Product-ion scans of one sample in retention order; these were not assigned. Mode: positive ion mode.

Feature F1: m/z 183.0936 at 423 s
115.0529:100 116.0546:15 140.0455:7 141.0580:7 183.0929:11

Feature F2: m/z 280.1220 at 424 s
96.0525:2 108.0440:2 121.0490:7 122.0564:11 123.0645:9 133.0390:2 134.0432:1 135.0540:2 148.0611:5 181.0451:2 196.0655:3 262.1095:18 263.1123:3 280.1227:100

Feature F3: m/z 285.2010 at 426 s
98.0443:14 112.0747:46 113.0341:45 113.1052:100 114.0425:21 114.1024:10 126.0893:58 129.1011:13 141.1015:43 152.1441:7 225.1624:11 242.1895:13 266.1863:8 285.1972:38

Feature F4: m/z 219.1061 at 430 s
91.0484:15 102.0394:10 103.0516:69 104.0544:11 108.0419:21 113.0324:7 115.0515:26 117.0584:26 118.0638:10 120.0785:100 123.0629:11 130.0645:11 132.0498:9 150.0750:40

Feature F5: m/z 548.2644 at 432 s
111.0550:36 112.0565:4 122.0685:15 130.0662:4 269.1837:6 273.1237:3 280.1251:6 282.1206:8 283.1284:4 300.1324:15 312.1313:11 530.2462:61 531.2538:19 548.2585:100

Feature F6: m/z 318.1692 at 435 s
91.0496:21 96.0605:17 108.0528:54 110.0691:31 118.0661:13 120.0816:20 130.0584:28 259.1429:45 276.1667:100 277.1721:12 298.1177:52 300.1247:12 301.1095:17 316.1398:13

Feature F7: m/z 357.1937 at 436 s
96.0458:13 103.0505:35 110.0708:26 123.0840:22 130.0608:100 267.1086:26 298.1627:28 315.1791:26 316.1846:14 339.1267:26 340.1342:26 340.2438:27 341.1425:14 355.1586:39

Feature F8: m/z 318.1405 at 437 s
95.0183:76 96.0637:29 103.0481:17 104.0502:17 108.0533:100 110.0701:34 113.0325:26 130.0567:53 231.0986:21 259.1482:22 276.1613:19 298.1189:20 300.1133:15 301.1094:27

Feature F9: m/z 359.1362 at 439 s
96.0600:6 107.0614:18 110.0701:100 123.0763:72 124.0844:62 130.0610:32 271.0979:6 281.1073:14 282.1208:11 298.1272:9 333.0594:8 342.1295:10 357.1687:12 359.1352:41

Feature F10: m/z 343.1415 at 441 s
125.0701:5 130.0699:3 265.0898:3 281.1161:5 295.1262:3 296.1229:6 300.1116:3 324.1259:6 325.1263:38 326.1214:7 327.1185:4 328.1164:3 341.1313:27 343.1413:100

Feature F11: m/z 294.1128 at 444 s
115.0523:7 116.0597:3 117.0575:4 142.0631:4 143.0723:56 144.0760:10 294.1131:100

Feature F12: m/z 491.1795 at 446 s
111.0470:3 130.0647:3 282.1201:10 283.1020:3 284.0967:3 294.1105:8 295.1070:5 300.1328:25 301.1362:11 346.1250:3 361.1275:2 474.2230:3 489.1949:7 491.1810:100

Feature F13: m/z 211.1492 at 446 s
91.0493:12 97.0384:21 98.0488:33 112.0262:13 113.0652:10 114.0910:100 115.0522:32 125.0671:8 127.0860:14 138.1242:30 153.0674:13 154.0698:15 155.1568:15 183.1506:16

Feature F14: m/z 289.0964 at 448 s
104.0470:2 110.0654:7 115.0506:26 116.0495:5 119.0411:2 130.0623:3 132.0525:3 270.1358:5 271.0953:3 272.1204:5 273.1131:3 274.1279:2 287.1275:3 289.0995:100

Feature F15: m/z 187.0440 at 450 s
97.0059:7 109.0246:100 110.0249:11 115.0526:32 117.0570:24 118.0585:14 124.0523:47 128.9975:8 129.0493:12 142.0540:9 156.9919:8 170.0357:11 172.0125:6 173.0161:10

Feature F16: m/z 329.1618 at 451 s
103.0513:82 106.9978:38 116.0471:46 122.0693:100 123.0776:66 137.0464:56 139.0863:45 269.1306:54 270.1054:62 286.1183:46 311.1437:65 312.1302:68 313.1369:44 327.1203:52

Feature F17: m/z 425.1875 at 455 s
122.0670:13 130.0608:16 273.0858:19 278.0998:17 291.1179:16 295.1229:100 297.1153:17 322.1153:15 345.1436:14 362.1527:16 392.1379:13 407.1611:26 408.1842:43 423.1648:16

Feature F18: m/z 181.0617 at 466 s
94.0620:20 95.0765:16 103.0474:28 105.0281:100 106.0589:28 107.0625:35 120.0511:61 123.0695:12 124.0752:15 134.1310:16 135.0863:17 137.0900:12 155.1549:15 160.0717:13

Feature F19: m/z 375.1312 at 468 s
130.0607:3 143.0689:4 168.0723:2 256.0970:3 261.1033:2 285.1001:5 289.0921:5 315.1138:2 355.1613:3 357.1241:2 359.1299:5 361.1157:2 373.1432:10 375.1343:100

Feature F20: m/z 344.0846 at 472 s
94.0348:23 109.0530:7 120.0422:7 130.0573:6 150.0794:100 151.0805:11 257.0798:7 270.0900:6 282.1100:7 296.0731:7 299.0987:10 325.1346:8 328.1112:14 342.1496:15

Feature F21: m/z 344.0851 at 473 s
106.9972:9 108.0385:10 123.0668:8 150.0788:100 151.0808:14 281.0966:9 298.0980:9 299.1274:9 300.1171:7 325.1353:11 326.1212:14 327.0993:8 327.1624:9 342.1710:15

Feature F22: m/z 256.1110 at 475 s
97.0324:9 104.0479:20 117.0573:9 120.0458:23 122.0650:9 126.0342:7 128.0493:13 130.0722:13 154.0672:17 181.0660:17 199.0914:8 239.0810:9 254.1339:13 256.1150:100

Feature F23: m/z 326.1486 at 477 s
130.0645:8 249.1003:16 250.1123:5 266.1287:100 267.1276:21 268.1196:4 309.1166:6 324.0916:14 326.1467:48

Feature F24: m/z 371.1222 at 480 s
102.0853:2 110.0686:13 122.0718:5 123.0792:12 124.0798:2 130.0664:2 264.1546:4 294.1546:3 295.1200:3 311.1071:2 323.1092:2 343.1302:2 369.1399:4 371.1224:100

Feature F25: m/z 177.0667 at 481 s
89.0322:31 91.0485:48 94.0576:55 103.0562:39 104.0447:52 105.0966:32 106.0637:100 116.0454:44 117.0514:43 118.0622:81 130.0624:79 136.0934:32 142.0586:61 160.0757:39

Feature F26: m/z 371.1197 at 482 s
110.0731:11 122.0724:5 123.0763:12 124.0767:2 264.1526:5 292.1491:1 295.1186:4 296.1221:2 323.1176:3 343.1230:2 353.1677:1 356.1217:1 369.1435:3 371.1217:100

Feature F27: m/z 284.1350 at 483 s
106.0647:6 115.0520:4 130.0659:10 131.0647:5 132.0621:11 140.0460:5 143.0690:6 147.0897:9 267.1126:100 268.1193:14 282.1721:8 284.1331:6

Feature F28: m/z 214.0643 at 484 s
94.0641:18 95.0746:5 103.0529:7 110.0553:7 114.0490:4 115.0472:8 118.0376:100 126.0306:6 129.0530:4 130.0564:8 136.0491:24 140.0470:5

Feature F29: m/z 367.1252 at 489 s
284.1045:4 285.1034:9 286.0913:4 295.0879:3 298.0742:4 303.1125:5 313.0945:17 321.1277:6 331.1060:30 332.1140:10 349.1176:18 350.1472:5 365.1839:7 367.1306:100

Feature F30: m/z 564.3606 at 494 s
133.0856:16 309.1917:7 327.1991:5 353.2155:6 356.0603:15 357.0693:5 397.2409:5 415.2625:5 503.3020:9 538.2067:5 547.3314:100 548.3342:31 549.3478:7 562.1887:6

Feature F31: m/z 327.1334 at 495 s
98.0568:6 107.0502:26 110.0442:9 120.0781:13 125.0576:17 132.0802:6 135.0430:14 147.0916:100 148.0929:13 282.1176:7 291.1037:4 310.1161:6 325.1564:9

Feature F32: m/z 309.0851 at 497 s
130.0668:7 143.0638:4 245.0708:10 264.0826:8 273.0605:40 274.0656:13 290.1155:5 291.0803:88 292.0788:34 293.0789:7 307.1227:13 309.0869:100

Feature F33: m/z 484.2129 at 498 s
120.0402:9 130.0627:10 144.0808:8 271.1194:8 273.1127:11 282.1150:17 284.1104:9 286.1330:84 287.1456:11 296.1006:8 302.1080:8 340.1420:100 341.1489:17 482.1802:72

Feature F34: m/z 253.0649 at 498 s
93.0510:13 98.0524:18 102.0405:10 103.0474:10 115.0552:100 116.0482:16 127.0525:11 129.0468:16 130.0623:12 130.1135:11 132.0484:9 142.0655:19 155.0747:10 182.0609:13

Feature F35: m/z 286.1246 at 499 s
115.0543:14 116.0580:11 117.0574:10 118.0569:8 120.0429:13 125.0702:31 132.0405:13 140.0540:8 143.0736:44 144.0688:9 156.0767:13 267.1121:100 268.1221:17 269.1047:10

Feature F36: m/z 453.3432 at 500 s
98.0599:2 100.1097:10 105.0681:1 111.0431:2 112.0742:1 120.0784:10 126.0859:1 154.0716:3 245.1312:2 336.2263:1 435.3308:24 436.3347:5 437.3297:1 453.3424:100

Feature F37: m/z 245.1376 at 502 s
98.0535:14 103.0519:44 104.0551:6 105.0687:5 120.0788:100 121.0828:11 125.0695:5 131.0476:4 137.0727:4 153.0660:6 154.0741:20

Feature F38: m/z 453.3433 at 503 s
100.1081:14 101.1104:1 111.0438:2 120.0783:7 154.0715:2 245.1310:1 336.2281:2 435.3323:25 436.3351:6 453.3433:100

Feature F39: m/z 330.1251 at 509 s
115.0521:8 120.0418:7 125.0723:5 284.1193:10 288.1396:7 294.0994:13 295.1024:5 312.1123:100 313.1165:34 314.1984:7 328.1421:5 330.1267:49

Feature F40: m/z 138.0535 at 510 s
92.0461:34 120.0421:100 121.0446:12

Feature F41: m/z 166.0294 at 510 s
91.0494:41 92.9733:47 93.9776:44 94.9894:100 103.0406:41 104.0471:46 105.0351:41 106.0756:41 108.0433:44 110.0797:42 119.0575:41 122.0049:56 122.0598:48 137.0339:41

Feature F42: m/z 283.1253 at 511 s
140.0523:5 167.0586:5 254.1024:5 266.0904:6 267.1122:99 268.1116:6 280.0990:6 281.1110:20 283.1250:100

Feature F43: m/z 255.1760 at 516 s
97.0636:23 111.0485:9 112.0267:9 112.1123:16 115.0505:15 116.0475:10 117.0584:10 121.0721:9 127.0394:7 129.0587:8 130.1207:100 132.0438:8 135.0912:7 253.0632:42

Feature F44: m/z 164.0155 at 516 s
93.0521:29 104.0465:100 105.0510:26 109.9959:20 120.0738:27 121.0537:22 130.0587:19 147.0903:20 148.0739:22

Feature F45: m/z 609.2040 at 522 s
139.0871:3 265.0916:4 284.1462:4 293.1263:9 305.1092:4 327.1270:4 333.0830:6 343.1250:5 373.1242:4 591.3555:11 592.1917:3 592.3628:4 607.2451:6 609.2031:100

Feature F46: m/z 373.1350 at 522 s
109.0691:5 122.0717:5 123.0788:12 263.1461:6 289.1491:4 293.1584:5 294.1682:10 311.1340:3 341.1039:5 343.1105:4 353.1406:5 355.1456:3 371.1542:14 373.1354:100

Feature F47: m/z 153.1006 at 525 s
93.0525:15 95.0558:100 96.0667:34 98.0884:15 123.0825:9 125.0881:22

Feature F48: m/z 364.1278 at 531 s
103.0553:45 104.0538:18 115.0519:34 130.0637:32 144.0797:23 272.0900:20 273.1174:21 307.1115:18 319.1125:18 320.1192:55 321.1323:20 322.1331:100 346.1213:21 362.1440:73

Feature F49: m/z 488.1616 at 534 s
120.0803:8 128.0478:4 154.0684:3 272.1111:3 273.1000:38 274.1048:10 275.0800:4 281.1058:28 282.1130:4 293.0974:3 400.1392:7 470.1409:4 486.1818:5 488.1611:100

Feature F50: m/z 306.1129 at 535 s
109.0729:2 115.0517:5 117.0536:2 130.0638:7 143.0719:2 156.0846:6 248.1029:2 304.1438:43 306.1119:100

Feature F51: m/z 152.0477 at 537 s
59.9813:17 95.0582:77 107.0562:45 108.0440:29 108.1134:62 109.0658:55 110.0776:100 122.0424:50 132.0985:40 134.0633:35 137.0670:46 138.0774:57

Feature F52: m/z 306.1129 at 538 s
100.0702:3 106.9947:3 118.0287:2 129.0622:2 130.0610:9 131.0648:2 143.0672:2 154.0633:4 155.0744:2 156.0824:11 273.0728:3 288.1234:2 304.1433:37 306.1131:100

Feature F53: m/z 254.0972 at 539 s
103.0496:64 104.0552:11 105.0470:20 106.0595:18 107.0466:25 113.0335:8 115.0504:100 117.0585:10 122.0863:12 130.0603:30 131.0491:25 132.0601:10 140.0487:69 156.0758:10

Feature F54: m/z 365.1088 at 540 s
130.0678:3 132.0413:5 273.0956:3 289.0959:12 300.0884:3 301.0955:5 319.1050:7 322.1253:3 323.1439:2 347.1040:19 348.1017:5 350.1326:5 363.1373:6 365.1138:100

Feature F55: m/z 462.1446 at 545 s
156.0823:7 263.0871:6 277.0960:6 278.1071:6 281.1052:6 295.1224:4 442.1457:13 443.1639:5 460.1653:86 462.1469:100

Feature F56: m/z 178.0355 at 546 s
89.0349:75 103.0526:100 104.0424:68 106.9877:18 107.9958:28 108.0748:26 109.0097:36 113.0396:39 117.0499:58 118.0577:38 120.0788:31 132.0812:36 136.0540:25 160.0712:26

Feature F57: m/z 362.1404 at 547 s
130.0617:76 158.0586:36 159.0630:17 246.0869:9 259.1014:9 274.0841:89 275.0895:10 284.0960:10 316.1107:8 317.1182:10 344.1185:12 347.0956:10 360.1404:36 362.1439:100

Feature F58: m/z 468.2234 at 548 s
110.0697:6 122.0719:19 123.0715:4 273.1349:2 275.0973:3 278.0897:3 291.1450:42 292.1532:5 339.1154:3 361.1186:4 438.2184:4 450.2096:17 466.2083:10 468.2224:100

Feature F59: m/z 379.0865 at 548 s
112.0409:16 134.0543:11 144.0834:13 263.1208:12 269.1019:15 273.1017:16 282.0829:18 324.1000:9 336.1742:9 359.1341:13 360.1119:27 361.0900:44 363.1060:18 377.1539:100

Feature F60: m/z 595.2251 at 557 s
282.1082:2 321.1204:2 347.1003:2 433.1536:2 450.1433:2 475.1533:2 551.1877:2 552.1899:7 553.2058:2 577.2078:5 578.2069:6 580.2029:2 593.2151:2 595.2219:100

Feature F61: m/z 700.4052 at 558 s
278.0999:3 347.0944:4 365.1182:3 373.1309:3 374.1249:3 375.1339:4 376.1506:3 377.1582:4 387.1540:2 393.1326:2 419.1640:2 462.1533:4 698.2405:3 700.4037:100

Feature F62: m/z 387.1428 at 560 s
129.0552:10 133.0489:8 155.0610:5 259.0876:6 260.0964:6 277.0924:7 278.1047:100 279.1093:20 280.1001:4 283.1170:6 385.1635:4

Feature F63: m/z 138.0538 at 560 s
92.0490:21 109.0836:21 120.0387:100 121.0765:34

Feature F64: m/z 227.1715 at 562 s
91.0491:36 98.0584:37 102.0401:32 103.0508:30 105.0817:32 106.0627:24 109.0979:91 110.0978:21 115.0558:100 117.0578:20 123.0815:36 129.0510:24 131.0789:21 143.0741:48

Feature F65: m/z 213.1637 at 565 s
96.0745:12 97.0215:13 98.0518:9 100.0711:37 101.0768:7 103.0500:8 113.0402:12 114.0899:100 115.0558:15 130.0635:12 138.1212:7 140.1440:45 141.1492:8 157.1013:6

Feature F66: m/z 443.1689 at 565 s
111.0425:4 269.0952:5 270.0983:17 271.0958:6 298.0979:6 307.1081:3 316.1054:9 342.0903:3 408.1212:3 425.1581:18 426.1535:18 427.1481:4 441.1758:9 443.1695:100

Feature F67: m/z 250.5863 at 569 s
102.0424:100 103.0475:24 105.0610:30 115.0527:76 116.0536:22 117.0600:30 128.0509:45 129.0520:49 130.0658:26 131.0622:20 142.0687:20 143.0747:62 147.0925:17 242.0910:23

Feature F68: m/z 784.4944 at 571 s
133.0849:6 284.1296:3 308.1284:3 461.1711:3 465.1683:3 482.1421:3 500.1578:6 522.1830:4 524.1942:3 767.4590:35 768.4720:15 768.7068:4 769.4799:4 784.4869:100

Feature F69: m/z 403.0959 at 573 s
107.0577:21 110.0694:100 111.0747:15 123.0772:62 124.0844:65 130.0632:17 133.0821:11 263.1426:21 278.1031:33 291.1472:12 323.1145:16 343.1110:23 371.1095:31 401.1612:29

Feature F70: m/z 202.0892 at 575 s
89.0370:33 98.0924:86 103.0458:72 107.0588:33 112.0718:53 114.0384:40 115.0568:45 117.0499:38 118.0681:38 128.0597:100 131.0658:57 132.0639:35 145.0842:36 146.0989:46

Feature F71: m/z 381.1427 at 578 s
129.0566:14 133.0524:7 155.0617:12 259.0890:8 260.0932:8 277.0996:4 278.1039:100 279.1074:20 319.1095:4 363.1341:8 381.1432:88

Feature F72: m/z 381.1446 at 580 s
129.0554:20 130.0655:5 133.0507:15 155.0601:13 259.0834:9 260.0964:9 278.1042:100 279.1078:19 319.1103:5 363.1391:7 381.1440:86

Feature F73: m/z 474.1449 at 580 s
274.0825:72 277.1247:24 278.1038:36 279.0953:32 294.1014:25 320.1086:31 368.0998:23 410.3012:29 412.1313:31 413.1100:27 454.1397:26 456.1779:28 458.1526:26 472.1639:100

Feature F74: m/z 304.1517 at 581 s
103.0486:73 106.0618:62 115.0448:49 119.0379:47 129.0541:50 130.0585:100 137.0643:65 144.0775:97 260.1219:56 261.1341:49 276.1697:67 286.1117:64 287.1208:45 288.1113:55

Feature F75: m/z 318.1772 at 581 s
97.0725:100 105.0657:38 111.0927:92 115.0511:28 120.0508:31 130.0567:31 153.1339:25 277.1353:55 278.1269:35 284.1017:26 298.1499:30 300.1476:30 301.1491:50 316.1249:60

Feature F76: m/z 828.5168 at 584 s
263.0782:18 278.1126:38 339.0727:22 356.1013:20 401.1077:18 412.1398:19 450.1406:17 464.1718:17 477.1741:33 564.2017:17 811.4520:25 812.4969:70 813.4827:25 828.5102:100

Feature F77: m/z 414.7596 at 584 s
98.0929:42 130.0611:17 265.1247:19 277.1254:35 278.1019:100 279.1065:26 280.1038:25 284.1113:20 307.1111:22 309.1012:22 396.1649:43 397.2013:23 412.3198:52 413.1650:24

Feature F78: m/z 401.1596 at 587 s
129.0555:11 133.0528:6 155.0602:8 259.0869:7 260.0952:8 277.0933:14 278.1046:100 279.1057:16

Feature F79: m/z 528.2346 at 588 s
103.0512:5 130.0641:100 131.0695:10 172.0936:7 243.0885:20 286.1547:100 287.1570:18

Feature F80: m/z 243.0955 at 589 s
91.0499:8 102.0426:9 103.0520:100 104.0494:32 116.0481:37 117.0537:13 118.0637:27 128.0471:9 129.0500:7 130.0620:21 143.0572:5 145.0747:10 154.0640:15 155.0619:6

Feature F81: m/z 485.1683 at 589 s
103.0518:48 104.0532:10 116.0494:10 118.0633:25 130.0632:31 145.0809:19 170.0720:11 172.0885:75 198.0706:20 216.0781:24 243.0890:100 244.0981:9 399.1303:9 483.2043:10

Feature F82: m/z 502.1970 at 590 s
128.0501:22 243.0912:48 244.0885:14 255.0928:15 278.1137:17 288.1064:13 292.1073:12 294.1057:15 310.1098:10 323.1309:14 348.1570:11 363.1218:11 440.2198:10 500.1608:100

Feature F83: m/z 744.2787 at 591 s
260.0902:36 278.1054:67 292.0955:22 342.1304:26 347.1128:34 361.1078:25 401.1528:100 419.1566:29 420.1579:31 421.1613:23 428.1495:24 473.1747:21 655.1744:29 742.2438:43

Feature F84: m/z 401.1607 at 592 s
129.0555:14 133.0497:8 155.0597:10 259.0874:7 260.0942:6 277.0962:12 278.1049:100 279.1064:16

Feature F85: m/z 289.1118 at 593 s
99.0882:9 102.0408:3 120.0462:5 127.0853:11 129.0525:3 130.0480:2 132.0426:4 266.0818:2 267.0874:3 270.0987:6 271.1115:7 272.1205:2 279.0901:2 289.1099:100

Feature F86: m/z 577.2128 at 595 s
294.1152:2 307.1085:3 407.1374:2 421.1408:3 422.1470:2 423.1570:3 449.1638:3 460.1654:3 474.1644:3 548.1824:3 550.2039:2 560.1817:3 561.1892:3 577.2122:100

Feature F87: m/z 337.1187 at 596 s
129.0576:11 130.0627:10 133.0485:7 155.0648:10 259.0858:7 260.0930:7 278.1049:100 279.1063:21 335.1396:10 337.1189:52

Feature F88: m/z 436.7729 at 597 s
116.0153:6 133.0860:6 278.1119:6 301.1150:5 306.1469:100 307.1389:14 308.1423:9 348.1213:6 375.1156:6 403.0923:6 418.1962:40 419.1955:14 420.1794:6 435.2097:9

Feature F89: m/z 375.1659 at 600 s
256.1008:7 259.0917:9 284.0931:9 285.1026:21 286.1064:14 287.0859:27 288.0872:12 303.1113:100 304.1182:20 309.0983:7 357.1438:6 358.1572:6 373.1377:18 375.1676:71

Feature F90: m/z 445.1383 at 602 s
130.0658:5 262.0911:7 292.1018:8 303.0928:4 307.0874:5 308.0912:100 309.0973:28 316.0805:8 427.1358:6 429.1440:5 443.1584:6

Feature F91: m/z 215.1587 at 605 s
105.0667:49 117.0569:63 131.0637:43 132.0745:51 145.0782:49 157.0803:27 159.0925:100 169.0764:48 170.0834:53 171.0928:49 184.0968:42 185.1068:61 199.1246:65 215.1579:76

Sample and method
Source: Streptomyces
MS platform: micrOTOF-Q II
Study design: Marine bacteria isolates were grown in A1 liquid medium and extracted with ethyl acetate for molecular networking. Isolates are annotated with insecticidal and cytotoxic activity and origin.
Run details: insecticidal activity class: C; extract: ethyl acetate; medium: A1 liquid medium; method: C18 reverse phase, ESI positive, micrOTOF-Q II; material: bacterial culture extract; setting: deep sea
Data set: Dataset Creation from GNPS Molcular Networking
